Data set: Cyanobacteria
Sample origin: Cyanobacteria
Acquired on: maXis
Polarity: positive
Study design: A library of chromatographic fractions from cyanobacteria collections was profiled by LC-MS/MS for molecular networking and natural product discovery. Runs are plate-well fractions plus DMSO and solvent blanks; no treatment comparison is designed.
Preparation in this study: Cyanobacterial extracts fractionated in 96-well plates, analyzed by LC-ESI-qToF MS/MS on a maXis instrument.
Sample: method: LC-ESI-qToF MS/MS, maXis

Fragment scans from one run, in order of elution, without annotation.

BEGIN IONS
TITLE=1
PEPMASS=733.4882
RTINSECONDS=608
731.5184 18
731.4698 24
730.9620 20
730.6447 24
688.1565 18
663.8198 18
650.8637 21
650.7673 19
601.2622 18
532.8766 18
522.6019 20
456.4148 18
430.9166 18
379.9234 23
362.9240 18
342.2222 20
339.1925 18
307.2225 22
277.2385 21
276.0737 24
243.9411 22
226.9514 100
199.1245 22
189.0529 31
158.9631 23
90.9772 18
END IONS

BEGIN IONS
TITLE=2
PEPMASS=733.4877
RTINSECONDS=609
731.6062 34
731.5599 37
731.4154 36
730.5103 66
729.5851 48
729.4645 53
729.0054 49
685.7943 33
669.1770 41
664.9481 34
598.9083 42
588.2977 34
582.8814 36
532.8945 35
488.8362 38
451.3821 43
432.9146 39
430.9168 46
413.2608 38
362.9258 41
361.2765 45
357.1521 42
343.2240 49
337.9223 41
309.1913 35
288.9203 43
276.2258 41
229.1423 47
226.9531 100
217.1016 39
216.9182 33
199.1751 44
195.0662 40
176.1424 35
175.0378 34
165.0838 38
END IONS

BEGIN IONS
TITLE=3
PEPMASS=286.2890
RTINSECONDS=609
284.3334 12
284.2935 100
265.1885 7
247.1178 5
219.9869 7
219.2763 7
217.0401 6
160.1317 8
144.1375 6
130.1600 8
95.0816 6
END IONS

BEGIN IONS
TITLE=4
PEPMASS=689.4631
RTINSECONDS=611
687.6354 27
687.5885 27
687.4589 34
687.3973 39
687.1034 29
686.9209 29
686.7509 30
686.4290 23
685.5690 20
663.4156 30
625.3303 27
622.8154 28
604.0468 27
556.8524 33
552.2609 32
524.8243 27
488.8705 32
486.9778 33
453.1822 30
448.1141 46
435.3027 42
430.9163 35
375.3809 34
362.9344 42
352.8969 70
347.1017 33
305.1375 30
270.9772 33
228.9559 30
226.9530 100
218.9202 35
177.1130 30
158.9884 32
158.9708 42
122.0972 42
END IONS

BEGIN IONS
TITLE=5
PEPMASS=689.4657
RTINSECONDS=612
687.5643 80
687.4323 71
687.3324 96
686.5451 82
685.4247 76
620.4141 73
583.8907 91
530.8345 75
515.0794 71
484.9643 73
474.9743 84
474.9396 65
462.8770 67
430.8970 89
420.8791 69
418.9547 65
399.6758 75
375.2611 65
362.9424 75
347.2905 73
343.2241 82
341.3506 85
329.8195 95
329.2335 75
320.1503 82
301.1537 91
294.9267 78
268.9601 65
255.2305 67
236.9078 67
227.1200 71
226.9491 100
213.0316 71
165.0251 82
158.9648 75
147.0084 93
END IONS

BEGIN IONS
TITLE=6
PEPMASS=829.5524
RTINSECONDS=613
827.7248 15
803.8638 15
800.6686 13
790.6177 17
692.8356 14
689.7967 16
651.8593 13
625.9520 14
597.0403 13
575.4508 24
575.4151 29
574.4126 48
573.4088 100
509.5663 13
508.4500 14
488.9420 18
465.2194 16
451.1767 14
448.8132 13
443.2459 13
442.3124 19
414.2698 18
413.2635 19
410.4871 14
379.4158 15
352.9012 17
329.0468 17
325.0710 14
279.1907 22
275.0963 13
230.9318 20
226.9500 37
225.1933 14
213.1042 13
200.9480 13
158.9682 21
END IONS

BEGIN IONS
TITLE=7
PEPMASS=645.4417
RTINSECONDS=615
643.9035 30
643.4225 52
643.3580 19
643.3129 25
642.6218 23
642.4071 58
625.5437 27
622.0505 28
601.4233 25
581.4031 26
576.3817 34
521.1295 23
507.1272 24
505.0192 32
473.0727 30
471.0993 22
446.3886 29
442.8694 31
435.2235 28
428.8881 37
424.8925 27
420.9035 33
386.0362 30
371.1601 33
363.0636 29
358.9245 23
317.2202 26
312.2998 39
311.2915 28
284.2708 26
283.2644 25
242.9261 34
240.2636 33
226.9527 100
172.1152 28
158.9641 72
END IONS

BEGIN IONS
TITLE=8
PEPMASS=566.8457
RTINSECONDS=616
565.3411 17
564.5051 18
563.5952 9
563.5015 21
532.8433 13
530.3067 12
529.7937 12
529.3267 8
527.4250 8
523.3975 11
511.4547 11
499.4229 8
498.8994 14
483.2170 9
463.2744 9
458.9339 9
430.9175 39
428.2983 10
418.8767 12
364.8926 9
362.9267 100
327.1974 11
306.2812 12
296.9432 10
294.9390 36
292.8798 13
282.3130 10
273.1852 10
232.9797 8
226.9503 66
206.8938 10
186.8869 8
173.0769 10
158.9625 31
140.1407 14
116.0512 9
END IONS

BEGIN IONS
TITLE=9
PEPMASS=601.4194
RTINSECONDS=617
599.9152 47
599.4750 43
599.3550 34
598.8967 41
598.6100 52
598.4112 51
575.1439 42
559.5722 40
558.5467 45
532.8888 48
531.4385 41
522.6053 45
517.1256 42
513.2375 59
488.8659 41
469.9482 40
430.9290 59
417.8956 60
399.2732 43
394.0784 48
374.3435 41
371.1554 42
364.9265 60
362.9453 49
326.8985 42
294.9380 32
265.9563 75
263.0765 43
243.9468 49
226.9500 100
214.1592 52
197.9663 45
158.9578 43
END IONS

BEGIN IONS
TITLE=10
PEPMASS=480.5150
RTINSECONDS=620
478.2829 100
477.4174 54
477.3170 41
477.2566 48
442.3028 53
441.2897 51
437.1196 29
431.3339 44
399.4601 58
395.3076 45
389.9031 52
352.8734 38
316.2988 45
314.2534 51
279.1959 56
256.3015 45
254.2804 57
228.2653 42
193.0785 41
166.0921 63
109.0694 46
END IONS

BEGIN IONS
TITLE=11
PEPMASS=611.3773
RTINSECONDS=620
609.4432 100
609.3616 96
608.9364 62
608.4537 58
600.4368 76
590.6149 53
584.6924 62
564.4727 51
553.3632 57
545.0221 59
540.8777 50
533.4952 54
475.0209 53
474.9298 53
380.1824 54
377.1859 61
362.9301 89
359.7533 62
358.8822 50
352.2122 61
337.8521 55
336.9202 74
331.1750 55
330.2560 49
325.0127 49
311.2978 55
306.1069 53
282.2660 59
268.3008 54
257.1820 51
252.8864 66
249.1606 53
231.1973 59
227.2064 50
158.9712 77
133.0882 84
END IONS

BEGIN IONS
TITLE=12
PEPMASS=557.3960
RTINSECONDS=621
555.8676 59
555.5843 32
555.4581 33
555.3806 67
555.3330 56
554.8627 26
554.5927 100
554.3699 67
553.8781 41
536.5555 43
514.9833 40
477.4348 36
453.2951 57
451.3065 36
423.9325 43
403.8740 42
355.1568 61
354.8944 70
352.9001 45
352.8098 41
341.3589 38
340.3860 73
340.3526 44
288.9163 38
284.9329 41
283.2529 38
268.2943 45
243.9499 49
226.9553 39
162.9381 39
158.9628 41
END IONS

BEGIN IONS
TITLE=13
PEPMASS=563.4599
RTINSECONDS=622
561.6541 17
561.4910 25
561.4030 40
561.3319 16
561.1471 14
560.8057 14
560.5607 17
560.4596 17
549.4713 17
536.5717 17
533.3480 13
532.8702 14
528.7997 14
521.7731 14
516.3339 14
506.5749 15
498.3247 17
463.9078 15
455.3050 17
430.9743 14
430.9141 79
427.2838 14
363.9404 16
362.9267 100
294.9382 64
288.9229 20
275.7161 14
268.2974 15
239.1540 13
227.9571 17
227.0894 14
226.9524 79
223.0065 16
171.0593 14
158.9615 38
END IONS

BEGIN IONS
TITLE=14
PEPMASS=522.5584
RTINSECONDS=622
521.0190 46
520.5829 74
520.3425 59
520.3092 41
519.8208 48
519.5674 53
519.4263 44
518.3313 53
506.5280 31
486.7829 48
457.2896 40
456.8430 47
455.1140 41
453.2653 49
452.4820 43
447.2790 45
442.3129 46
440.1629 47
419.3161 40
395.3985 47
336.9383 43
321.8604 45
318.8620 44
311.3082 45
282.3114 41
280.1307 45
271.3333 70
270.3137 100
184.8904 48
122.1012 59
END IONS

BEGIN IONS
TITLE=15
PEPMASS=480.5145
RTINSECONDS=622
478.4350 70
478.3219 57
478.2305 70
446.2781 76
442.3021 71
441.2979 100
433.1868 60
431.9826 89
416.3311 73
414.2735 83
413.2572 52
377.1934 63
256.3033 79
254.2803 75
243.2418 95
242.9161 56
242.2848 62
229.2803 60
228.2704 67
216.9252 87
175.9519 56
174.1068 70
165.0680 73
140.9613 73
END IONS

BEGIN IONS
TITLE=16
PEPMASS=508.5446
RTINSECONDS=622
506.5676 100
506.1406 35
505.5410 32
505.3199 38
505.2816 33
505.2324 32
493.5485 32
471.0995 97
469.4047 39
469.3228 43
461.3788 32
453.7991 32
443.2487 32
440.1546 32
439.2788 32
437.2306 76
428.2793 34
374.8825 32
371.8148 32
352.8957 39
302.9821 32
302.2276 34
284.3387 35
283.1054 33
273.1191 39
256.2979 59
226.9535 78
199.1465 33
199.1016 50
196.0924 36
173.0740 36
172.1226 36
62.9406 47
END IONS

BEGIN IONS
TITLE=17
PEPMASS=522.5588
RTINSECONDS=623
520.5753 41
520.4426 64
520.3337 48
519.8528 63
515.5704 44
508.8300 45
503.3050 51
465.5206 49
457.2941 43
456.4478 41
455.4749 82
455.2913 53
454.2402 57
447.2917 46
441.3201 44
390.1624 54
388.8431 60
385.9024 56
324.0522 44
320.8711 55
301.9649 45
297.3431 45
297.3157 46
270.3170 75
268.3073 45
253.8763 51
253.1143 66
243.1302 100
226.9516 47
199.1353 48
184.8885 79
140.0675 51
133.0882 43
130.1552 43
119.0841 47
END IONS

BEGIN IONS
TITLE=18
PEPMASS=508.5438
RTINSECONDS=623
506.8035 59
506.5629 48
503.2937 55
472.1158 47
471.1024 100
469.3316 45
451.2219 40
444.1458 40
441.3660 38
441.3368 46
440.1489 49
439.2912 63
438.2451 58
438.1535 41
437.2794 47
437.2326 43
427.2776 41
421.2087 96
420.8739 42
389.9423 43
385.2460 45
383.4246 43
373.2050 48
348.8969 44
336.8253 44
270.3126 53
257.2969 56
256.3022 45
247.2205 53
226.9577 70
162.1340 42
158.9628 46
128.9550 54
END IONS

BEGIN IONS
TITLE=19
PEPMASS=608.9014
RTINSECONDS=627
607.3950 65
606.9070 37
606.8607 36
606.6234 45
606.3950 48
605.8859 47
604.6229 46
600.4343 36
587.1205 35
576.8685 36
576.7586 37
576.3808 39
572.5283 44
520.5887 46
472.9055 35
470.9673 34
469.9384 100
469.9142 35
455.1530 34
454.3597 39
431.9091 36
419.2517 56
406.8348 36
337.1362 42
327.2192 35
304.2792 50
265.9609 41
231.1977 34
226.9503 79
221.0859 33
197.9778 66
173.1503 59
173.0848 45
170.1475 38
158.9631 33
122.0962 40
END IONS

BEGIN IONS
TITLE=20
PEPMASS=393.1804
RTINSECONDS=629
391.2047 63
377.2125 86
355.1790 80
351.2231 76
306.8833 73
243.9465 80
172.9640 90
172.1147 73
167.0317 100
158.9643 96
153.1028 80
148.0107 90
END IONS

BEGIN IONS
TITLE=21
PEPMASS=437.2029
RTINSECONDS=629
435.3511 87
435.2991 73
435.2575 79
434.2896 85
419.2221 94
418.2694 79
402.7549 85
371.1664 87
367.0652 94
364.3069 90
332.8240 83
273.1485 90
252.8830 100
141.1857 90
123.1255 98
END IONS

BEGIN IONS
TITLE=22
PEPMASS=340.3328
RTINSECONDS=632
338.3471 49
327.1731 61
326.1806 65
324.1823 47
297.7834 47
296.9052 52
271.3082 55
270.3227 71
228.9890 51
210.2215 69
171.1250 100
135.0051 65
END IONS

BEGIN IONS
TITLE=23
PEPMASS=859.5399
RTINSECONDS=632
859.5344 39
855.6545 6
829.5229 6
827.2096 6
799.5380 7
792.5383 6
634.9542 6
634.8840 6
583.9153 6
545.0983 7
523.5974 13
522.5938 17
517.7972 5
515.8839 6
473.8221 5
469.7988 6
466.4671 6
456.2836 5
445.1667 5
443.3102 7
442.2998 32
441.2984 100
441.2422 6
433.2216 6
420.8915 6
394.8740 6
338.1458 7
315.1578 6
311.9279 6
265.9626 6
264.1401 6
243.9427 6
226.9519 19
172.1207 6
132.9945 6
126.9995 5
END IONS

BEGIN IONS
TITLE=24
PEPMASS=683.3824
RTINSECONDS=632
681.4932 43
681.4465 49
680.4833 44
680.4393 49
667.5319 48
631.4398 44
615.5678 49
567.3854 43
552.8784 62
483.8657 43
476.1506 55
446.8979 56
442.3085 44
430.7447 76
413.8763 46
403.2000 42
378.9008 50
362.9290 46
353.3045 50
350.8891 50
347.2575 48
340.3665 44
329.1120 48
327.2342 45
311.2954 48
310.0995 44
309.2803 52
294.9373 42
279.8887 42
265.9669 57
263.0871 71
246.9962 56
226.9527 100
217.1107 51
200.9510 62
150.1344 73
END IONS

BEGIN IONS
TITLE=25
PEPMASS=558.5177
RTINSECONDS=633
556.5778 84
556.4138 65
556.1016 60
555.7966 60
555.2949 62
554.8730 64
543.3856 60
535.2612 65
516.5255 55
515.5180 60
515.3192 100
504.6532 69
493.2897 69
492.3710 76
475.0225 67
447.2092 65
441.3007 69
435.2987 72
433.2050 72
427.3037 97
420.8852 74
420.2144 65
371.2257 69
354.8994 67
352.9024 69
290.9329 67
271.1640 72
227.9600 83
226.9569 90
225.2233 83
221.9806 95
200.9566 84
158.9664 91
145.0971 93
END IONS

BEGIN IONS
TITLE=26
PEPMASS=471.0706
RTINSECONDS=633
469.5482 17
469.3894 100
469.3011 53
469.2590 18
469.1129 18
468.6778 16
468.2256 15
427.2888 20
403.1635 21
381.1227 18
378.1610 17
363.2494 15
359.8881 19
358.8755 15
332.8106 16
309.9801 15
295.9766 18
288.0273 19
286.0496 15
275.1126 15
271.0163 16
270.9773 19
268.8622 17
265.9646 19
243.3015 19
230.9075 16
226.9474 15
194.9773 15
172.1130 45
150.1269 20
135.0031 20
130.1623 17
130.0080 25
129.0502 17
128.1426 47
116.0530 32
END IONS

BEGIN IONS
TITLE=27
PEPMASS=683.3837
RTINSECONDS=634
680.4315 43
679.5670 43
679.4580 64
667.5261 74
644.9186 58
623.9225 49
615.4289 45
614.3337 44
613.3528 82
607.1993 44
601.3745 44
545.3625 43
464.9148 55
456.3766 43
443.3044 43
439.1963 43
430.9218 43
403.2714 51
357.1401 44
329.2343 43
313.2674 57
311.9237 46
272.1638 46
269.9987 47
263.1287 100
262.1067 54
256.9625 46
243.9380 43
238.9609 47
215.0924 54
197.9808 46
173.1844 59
156.1164 48
155.0687 49
150.1245 76
129.9898 58
END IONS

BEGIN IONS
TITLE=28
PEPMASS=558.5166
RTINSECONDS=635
555.8854 50
555.5760 72
555.3909 57
555.3087 37
554.9012 75
554.6198 36
547.5720 50
525.8821 46
525.4488 40
515.3190 71
494.0100 38
488.2034 44
479.0112 35
478.9285 40
421.9003 41
407.8794 41
406.2136 36
377.1586 39
341.3581 100
301.2230 59
268.8591 41
265.9636 37
226.9491 40
199.1303 42
144.0469 40
END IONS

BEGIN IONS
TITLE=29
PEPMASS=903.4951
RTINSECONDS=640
901.5604 14
887.5576 18
886.5566 16
838.8466 16
770.8510 29
702.8585 22
663.3032 17
662.3069 39
661.3016 100
660.3049 18
634.8832 34
594.2823 26
593.2682 23
577.2742 13
576.2722 25
575.2641 48
566.8941 13
549.2457 16
548.2753 22
516.2455 30
515.2491 19
508.5767 20
498.9067 26
487.2436 15
483.5336 14
482.5428 16
481.5541 37
481.4581 14
480.5544 39
473.2326 24
447.8959 15
430.9149 33
366.1569 14
362.9230 46
297.1011 13
226.9553 74
END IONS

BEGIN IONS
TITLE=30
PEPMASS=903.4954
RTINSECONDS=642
871.5574 12
870.5491 15
770.8433 17
702.8605 11
664.3015 11
663.3040 24
662.3024 70
661.3038 100
660.2971 22
601.2817 12
591.2614 12
577.2745 11
576.2668 40
575.2672 55
565.3035 12
548.2709 14
547.2783 17
543.2382 11
517.2609 17
516.2485 24
515.2441 59
487.2439 13
482.5548 17
482.4980 11
481.5589 19
480.5509 15
473.2296 13
469.9133 11
460.2235 15
442.2970 11
441.3034 12
430.9189 13
362.9221 14
249.1872 11
226.9505 57
158.9662 29
END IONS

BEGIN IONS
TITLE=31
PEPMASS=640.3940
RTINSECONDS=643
638.4734 36
615.3817 31
611.8874 32
603.4226 31
577.3823 27
571.3317 27
569.3171 23
568.0883 31
554.3730 25
552.3746 26
498.9186 33
471.1463 23
471.0902 26
463.1568 27
441.3075 24
437.8562 25
436.9450 25
427.2859 36
336.9404 29
312.0477 24
311.2997 64
300.9752 29
296.2925 23
283.2624 100
268.3055 35
267.2084 27
258.0297 23
257.2473 29
243.9451 28
242.9517 23
242.9254 24
227.0218 29
226.9501 24
224.0996 28
197.9814 26
192.1298 29
END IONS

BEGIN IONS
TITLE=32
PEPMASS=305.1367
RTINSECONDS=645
303.1909 100
303.1453 60
289.2345 91
238.9082 68
237.9958 75
226.0146 65
214.1827 75
129.9874 70
113.0658 95
END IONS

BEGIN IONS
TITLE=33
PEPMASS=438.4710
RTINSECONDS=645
436.7101 42
436.4814 47
436.3526 45
425.8521 51
399.2418 42
371.1579 59
368.9589 42
362.9229 43
357.1483 48
329.2483 42
315.1663 100
313.0874 45
309.1711 55
304.9770 54
301.2085 48
295.1792 42
252.8740 46
235.9102 63
233.9799 42
232.9828 53
221.1331 54
214.2548 61
188.9843 46
167.0115 45
158.9705 42
END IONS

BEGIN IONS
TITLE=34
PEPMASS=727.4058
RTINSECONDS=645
725.4528 71
724.6224 47
692.3844 45
687.4774 48
685.4257 86
683.9504 53
646.1410 47
643.5442 45
589.8885 53
569.2954 47
534.8844 78
526.8214 50
526.4652 45
524.8344 51
491.1345 55
443.2954 44
442.3010 44
394.3079 45
353.3298 45
321.8537 51
320.8591 77
311.9351 48
311.2595 53
311.1859 44
274.9737 44
252.8707 47
243.9476 74
239.0343 66
232.9858 45
226.9520 99
216.9255 53
216.1029 57
186.1071 47
158.9655 100
135.0024 47
131.0101 53
END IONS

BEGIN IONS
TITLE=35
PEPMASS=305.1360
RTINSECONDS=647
303.1931 59
303.1406 99
303.1019 100
288.1252 62
150.9857 73
END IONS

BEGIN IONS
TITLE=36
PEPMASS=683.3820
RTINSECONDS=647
681.4842 89
681.3854 81
680.6854 69
680.5048 77
679.9744 80
650.4455 65
649.4007 71
627.4987 56
614.3365 56
510.8689 56
481.8744 59
449.8954 55
442.2982 52
389.9419 67
389.9066 59
384.2856 53
379.9183 100
378.9107 52
371.1533 67
332.1565 57
328.8471 57
311.9297 52
307.8600 60
283.2626 61
273.8921 56
265.0937 63
263.0569 72
245.9456 57
214.1095 60
208.9590 56
158.9647 96
156.0786 91
150.1259 95
132.9825 59
120.9868 65
49.9488 65
END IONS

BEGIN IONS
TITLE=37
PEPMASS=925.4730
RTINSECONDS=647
923.5163 14
922.9877 12
922.0093 57
895.9976 11
769.7289 11
719.8447 16
702.8716 12
684.2786 16
683.2612 21
682.2818 13
651.8506 15
645.2158 16
626.2085 12
542.2383 12
535.2147 12
523.1052 11
522.5729 14
517.2155 14
509.5819 18
508.5800 100
506.7806 11
506.5627 11
495.5604 22
494.5646 19
442.2986 14
430.9263 28
405.3102 12
403.2784 15
362.9219 33
258.1174 13
226.9514 26
226.8525 14
181.1142 11
175.9492 13
158.9601 18
135.0045 22
END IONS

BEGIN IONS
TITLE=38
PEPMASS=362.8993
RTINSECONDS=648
361.2275 6
361.1478 15
360.3586 10
360.3233 5
360.2707 6
360.1763 5
322.9753 8
318.8659 4
318.1415 4
317.2054 5
301.0496 5
227.0057 5
226.9515 100
221.1241 5
159.9653 6
159.0055 6
158.9640 73
158.0236 5
129.9850 5
END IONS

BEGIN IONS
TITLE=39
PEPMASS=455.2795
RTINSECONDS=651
453.3840 60
453.2894 83
453.2544 83
453.2084 47
452.7911 57
452.5252 43
452.2780 61
414.1743 65
413.2570 100
413.2079 74
404.4378 49
386.2189 56
316.1607 68
315.1710 71
311.1398 53
258.2911 69
254.2663 82
226.2505 93
185.1040 54
175.0163 96
171.0021 72
170.1861 54
END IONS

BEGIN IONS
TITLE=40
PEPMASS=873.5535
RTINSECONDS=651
871.6480 8
870.5732 8
602.2155 7
593.2740 16
566.8865 7
545.3611 8
534.0696 7
498.8801 6
494.5597 9
466.2248 9
460.9131 10
459.3000 6
458.3145 12
457.3206 8
457.2689 10
456.3181 21
455.4904 24
455.3899 7
455.3123 100
454.4953 23
443.2953 16
442.2943 31
441.2973 94
438.5027 22
378.2104 7
362.9250 10
357.1449 6
339.1990 7
315.1545 10
282.2759 8
265.9633 15
253.0699 6
251.1555 7
226.9532 19
184.8876 7
158.9662 13
END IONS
